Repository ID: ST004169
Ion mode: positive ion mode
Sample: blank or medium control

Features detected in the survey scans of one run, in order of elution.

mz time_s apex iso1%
135.055 1474 1.1e4 -
142.097 1474 1.0e4 -
122.547 1474 8.3e3 -
125.035 1476 1.1e4 -
242.284 1478 3.8e4 -
200.128 1478 3.6e4 -
194.129 1478 1.4e4 -
124.039 1478 1.3e4 -
358.201 1478 1.1e4 -
228.232 1480 1.4e4 -
95.086 1480 1.3e4 -
124.097 1480 1.1e4 -
292.014 1480 9.1e3 -
177.102 1480 8.6e3 -
287.100 1482 1.4e4 -
367.079 1482 1.3e4 -
262.164 1482 1.2e4 -
196.154 1482 9.8e3 -
154.097 1484 1.7e4 -
330.203 1484 1.4e4 -
227.175 1484 1.0e4 -
179.064 1484 9.2e3 -
226.055 1484 8.1e3 -
98.961 1484 8.0e3 -
520.332 1486 1.3e4 -
91.055 1486 1.2e4 -
167.981 1486 1.2e4 -
167.093 1486 7.7e3 -
206.139 1488 1.5e4 -
240.144 1488 1.4e4 -
336.180 1488 1.1e4 -
95.024 1489 1.2e5 -
217.083 1489 1.5e4 -
564.358 1489 1.4e4 -
226.083 1489 1.3e4 -
209.165 1489 1.2e4 -
121.101 1489 1.1e4 -
195.997 1492 1.3e4 -
118.050 1492 1.2e4 -
138.102 1492 1.2e4 -
212.128 1492 9.3e3 -
388.253 1494 3.0e4 -
151.970 1494 1.3e4 -
150.077 1494 1.2e4 -
258.170 1494 8.4e3 -
140.070 1495 1.5e4 -
216.979 1495 1.4e4 -
179.989 1495 1.4e4 -
182.154 1495 1.2e4 -
79.042 1495 1.1e4 -
261.159 1495 9.7e3 -
89.060 1498 1.5e4 -
107.071 1498 1.5e4 -
311.196 1498 1.1e4 -
149.023 1498 1.1e4 -
172.129 1498 9.9e3 -
396.168 1498 9.9e3 -
196.118 1499 1.7e4 -
179.056 1499 1.4e4 -
357.095 1499 9.1e3 -
193.999 1501 1.6e4 -
126.078 1501 1.4e4 -
147.055 1501 1.3e4 -
99.056 1504 9.1e4 -
228.071 1504 2.1e4 -
168.077 1504 1.4e4 -
197.165 1504 1.4e4 -
204.052 1504 1.2e4 -
246.170 1504 1.1e4 -
132.066 1504 1.1e4 -
248.164 1504 9.0e3 -
381.046 1505 1.7e4 -
148.097 1505 1.6e4 -
150.066 1505 9.4e3 -
121.101 1505 9.0e3 -
144.081 1505 7.9e3 -
161.071 1508 1.2e4 -
179.064 1508 1.1e4 -
124.059 1508 9.6e3 -
106.053 1509 1.1e4 -
210.170 1509 1.1e4 -
336.052 1509 1.1e4 -
170.154 1509 1.1e4 -
185.627 1511 1.1e4 -
154.053 1511 1.1e4 -
144.077 1511 9.7e3 -
230.248 1513 1.8e4 -
173.081 1513 1.7e4 -
159.121 1513 9.4e3 -
206.025 1515 2.1e4 -
209.128 1515 1.3e4 -
336.180 1515 1.3e4 -
261.131 1515 1.3e4 -
124.039 1515 1.3e4 -
173.092 1515 1.1e4 -
83.000 1515 9.0e3 -
142.097 1518 1.4e4 -
150.128 1518 1.3e4 -
93.045 1518 1.2e4 -
226.055 1518 1.1e4 -
227.175 1518 1.0e4 -
114.055 1518 9.8e3 -
432.238 1518 8.2e3 -
182.154 1519 1.2e4 -
95.086 1519 1.1e4 -
353.219 1519 9.2e3 -
299.277 1519 9.2e3 -
125.035 1519 9.0e3 -
222.112 1519 8.8e3 -
249.049 1521 9.4e3 -
197.128 1521 9.4e3 -
133.101 1521 7.9e3 -
87.056 1523 9.0e4 -
163.086 1523 1.4e4 -
238.180 1523 1.2e4 -
393.285 1523 1.1e4 -
172.976 1523 8.5e3 -
610.184 1525 1.2e4 -
226.107 1525 1.0e4 -
138.103 1525 1.0e4 -
209.165 1525 1.0e4 -
124.097 1527 1.0e4 -
159.157 1529 1.1e4 -
143.981 1529 1.1e4 -
269.211 1529 1.1e4 -
117.139 1531 6.1e4 -
173.081 1531 1.9e4 -
231.143 1531 1.3e4 -
179.118 1531 1.3e4 -
84.045 1531 9.1e3 -
117.111 1531 8.8e3 -
168.065 1531 8.6e3 -
225.123 1531 8.1e3 -
210.149 1533 1.0e4 -
114.055 1533 9.9e3 -
137.065 1535 1.2e4 -
262.143 1535 1.1e4 -
179.064 1535 1.1e4 -
150.077 1535 7.8e3 -
153.077 1537 1.5e4 -
201.123 1537 1.4e4 -
194.129 1537 1.3e4 -
161.071 1537 9.9e3 -
169.072 1537 9.7e3 -
177.112 1539 7.8e3 -
241.094 1541 1.4e4 -
238.180 1541 8.3e3 -
216.979 1543 1.4e4 -
130.065 1543 1.3e4 -
243.082 1543 1.3e4 -
610.183 1543 1.2e4 -
193.006 1543 1.1e4 -
245.113 1543 1.0e4 -
179.989 1543 1.0e4 -
206.025 1543 1.0e4 -
249.123 1543 9.5e3 -
168.077 1543 7.9e3 -
117.066 1545 1.3e5 -
149.023 1545 1.3e4 -
211.107 1545 1.1e4 -
368.063 1547 1.2e4 -
145.072 1547 1.1e4 -
184.097 1547 8.5e3 -
212.085 1549 1.3e4 -
222.112 1549 1.1e4 -
170.056 1549 8.6e3 -
649.465 1549 8.2e3 -
380.173 1551 1.5e4 -
163.087 1551 1.1e4 -
336.052 1551 1.1e4 -
168.065 1551 9.2e3 -
118.050 1553 9.3e3 -
140.071 1555 1.8e4 -
79.042 1555 1.3e4 -
195.138 1555 1.3e4 -
141.091 1555 1.2e4 -
335.976 1555 1.1e4 -
182.081 1555 9.7e3 -
215.094 1555 9.7e3 -
92.071 1555 8.4e3 -
261.159 1557 1.6e4 -
212.087 1557 1.2e4 -
198.185 1557 9.8e3 -
166.117 1559 1.5e4 -
197.128 1559 1.2e4 -
154.053 1559 1.1e4 -
448.211 1559 8.9e3 -
384.106 1559 8.2e3 -
127.123 1561 4.5e4 -
681.482 1561 1.4e4 -
168.077 1561 9.1e3 -
520.332 1561 9.0e3 -
209.128 1561 8.4e3 -
190.097 1561 8.3e3 -
235.180 1562 1.5e4 -
156.065 1562 1.3e4 -
170.092 1562 1.2e4 -
198.994 1562 1.0e4 -
297.261 1562 1.0e4 -
367.079 1562 8.7e3 -
330.263 1565 1.4e4 -
149.083 1565 1.2e4 -
143.039 1565 1.1e4 -
140.034 1565 1.1e4 -
99.081 1565 9.5e3 -
124.097 1565 9.5e3 -
210.149 1565 8.2e3 -
292.014 1565 8.0e3 -
82.049 1566 6.9e4 -
158.190 1566 3.2e4 -
185.007 1566 1.2e4 -
174.185 1566 1.2e4 -
206.025 1566 9.9e3 -
119.084 1566 8.8e3 -
173.092 1568 1.5e4 -
284.331 1568 1.5e4 -
208.108 1568 1.1e4 -
228.232 1568 1.1e4 -
224.185 1568 8.6e3 -
401.247 1570 1.8e4 -
187.225 1570 1.6e4 -
139.075 1570 9.7e3 -
89.060 1572 1.4e4 -
201.123 1572 1.3e4 -
212.128 1574 1.2e4 -
339.345 1574 1.1e4 -
82.052 1574 1.0e4 -
125.035 1574 1.0e4 -
147.055 1576 1.1e4 -
210.170 1576 8.7e3 -
182.979 1576 7.6e3 -
182.092 1578 1.3e4 -
114.055 1578 1.3e4 -
215.094 1578 1.1e4 -
159.157 1578 1.1e4 -
210.112 1578 8.1e3 -
336.095 1580 9.9e3 -
226.107 1580 7.8e3 -
173.067 1580 7.2e3 -
265.003 1582 1.2e4 -
195.138 1582 1.1e4 -
120.066 1582 9.9e3 -
171.120 1582 7.6e3 -
163.086 1584 1.3e4 -
225.123 1584 1.1e4 -
196.118 1584 1.1e4 -
709.514 1584 1.1e4 -
180.138 1584 9.0e3 -
182.154 1584 7.5e3 -
112.062 1586 1.1e4 -
353.219 1586 1.1e4 -
287.099 1586 1.0e4 -
92.071 1586 8.7e3 -
216.159 1586 7.8e3 -
186.222 1588 1.0e5 -
288.144 1588 9.4e3 -
137.065 1588 9.4e3 -
140.070 1590 1.6e4 -
243.082 1590 1.4e4 -
180.044 1590 1.1e4 -
124.964 1590 1.1e4 -
83.000 1590 9.3e3 -
145.072 1592 1.2e4 -
249.123 1592 1.1e4 -
268.093 1592 1.1e4 -
87.056 1594 1.1e5 -
107.071 1594 1.0e4 -
96.058 1594 8.0e3 -
193.143 1596 1.4e4 -
197.165 1596 1.2e4 -
182.018 1596 1.2e4 -
610.183 1596 1.1e4 -
166.107 1596 9.9e3 -
283.175 1596 8.0e3 -
213.112 1598 7.6e3 -
173.081 1600 1.7e4 -
170.092 1602 1.3e4 -
139.075 1602 1.1e4 -
167.093 1602 1.0e4 -
124.097 1602 8.5e3 -
118.083 1604 1.8e4 -
144.138 1604 1.4e4 -
330.263 1604 1.2e4 -
195.138 1604 9.9e3 -
158.096 1604 9.8e3 -
244.133 1606 1.7e4 -
380.173 1606 1.2e4 -
161.071 1606 1.2e4 -
184.108 1606 9.7e3 -
118.091 1608 1.5e4 -
118.092 1608 1.4e4 -
206.025 1608 1.2e4 -
182.022 1608 1.1e4 -
396.168 1608 8.1e3 -
254.159 1608 7.6e3 -
217.083 1610 1.4e4 -
149.083 1610 1.3e4 -
119.085 1610 1.2e4 -
226.083 1610 1.1e4 -
330.203 1610 1.0e4 -
83.064 1612 1.9e4 -
196.118 1612 1.3e4 -
91.055 1612 1.2e4 -
261.131 1612 1.1e4 -
79.042 1612 1.1e4 -
134.096 1612 1.0e4 -
135.067 1612 8.0e3 -
118.082 1614 1.9e4 -
198.112 1614 1.4e4 -
179.064 1614 1.3e4 -
198.994 1614 1.1e4 -
357.095 1614 9.7e3 -
135.117 1614 7.6e3 -
173.100 1616 1.3e4 -
208.108 1616 1.2e4 -
95.086 1616 1.1e4 -
150.066 1616 1.1e4 -
99.081 1618 1.2e4 -
147.113 1618 8.8e3 -
170.081 1618 7.8e3 -
184.133 1620 1.4e4 -
229.199 1620 1.3e4 -
190.097 1620 1.3e4 -
179.118 1620 1.2e4 -
245.113 1620 1.0e4 -
156.040 1620 9.2e3 -
224.185 1622 1.4e4 -
163.123 1622 1.2e4 -
118.050 1622 1.1e4 -
210.170 1622 7.7e3 -
187.144 1624 1.5e4 -
121.040 1624 1.2e4 -
173.067 1624 8.3e3 -
189.113 1624 8.3e3 -
216.979 1626 1.4e4 -
221.165 1626 1.3e4 -
132.066 1626 1.2e4 -
167.093 1626 9.5e3 -
252.575 1626 9.5e3 -
158.096 1626 9.3e3 -
244.154 1626 7.4e3 -
168.077 1628 1.8e4 -
119.085 1628 1.3e4 -
103.131 1628 1.2e4 -
150.077 1628 1.2e4 -
287.100 1628 1.2e4 -
114.055 1628 9.7e3 -
209.165 1628 8.5e3 -
188.948 1628 8.0e3 -
215.102 1630 1.6e4 -
182.092 1630 1.2e4 -
105.074 1630 1.0e4 -
217.007 1630 9.7e3 -
182.022 1630 8.5e3 -
201.160 1630 8.1e3 -
179.126 1632 1.4e4 -
155.154 1632 1.4e4 -
228.071 1632 1.4e4 -
203.081 1632 1.3e4 -
127.073 1632 1.2e4 -
401.247 1632 1.2e4 -
125.035 1632 9.3e3 -
204.051 1632 7.7e3 -
212.105 1634 2.0e4 -
238.180 1634 1.4e4 -
153.077 1634 1.2e4 -
170.056 1634 9.4e3 -
116.144 1634 8.9e3 -
229.199 1636 1.5e4 -
197.165 1636 1.4e4 -
536.164 1636 1.3e4 -
83.122 1636 8.3e3 -
182.081 1638 1.4e4 -
154.049 1638 1.4e4 -
197.128 1638 1.3e4 -
226.143 1638 1.2e4 -
152.100 1638 1.0e4 -
107.071 1640 1.2e4 -
98.060 1640 1.2e4 -
171.985 1640 1.1e4 -
180.138 1640 1.1e4 -
170.154 1640 1.1e4 -
330.203 1640 8.7e3 -
171.076 1640 8.6e3 -
149.023 1642 1.4e4 -
227.211 1642 1.2e4 -
147.055 1642 9.4e3 -
140.070 1644 1.7e4 -
299.277 1644 1.1e4 -
144.065 1644 1.1e4 -
448.210 1644 9.4e3 -
118.091 1646 1.9e4 -
153.970 1646 1.2e4 -
339.345 1646 1.2e4 -
118.050 1646 1.2e4 -
215.008 1646 1.1e4 -
83.063 1648 2.9e4 -
182.085 1648 1.6e4 -
128.046 1648 1.3e4 -
610.183 1648 1.2e4 -
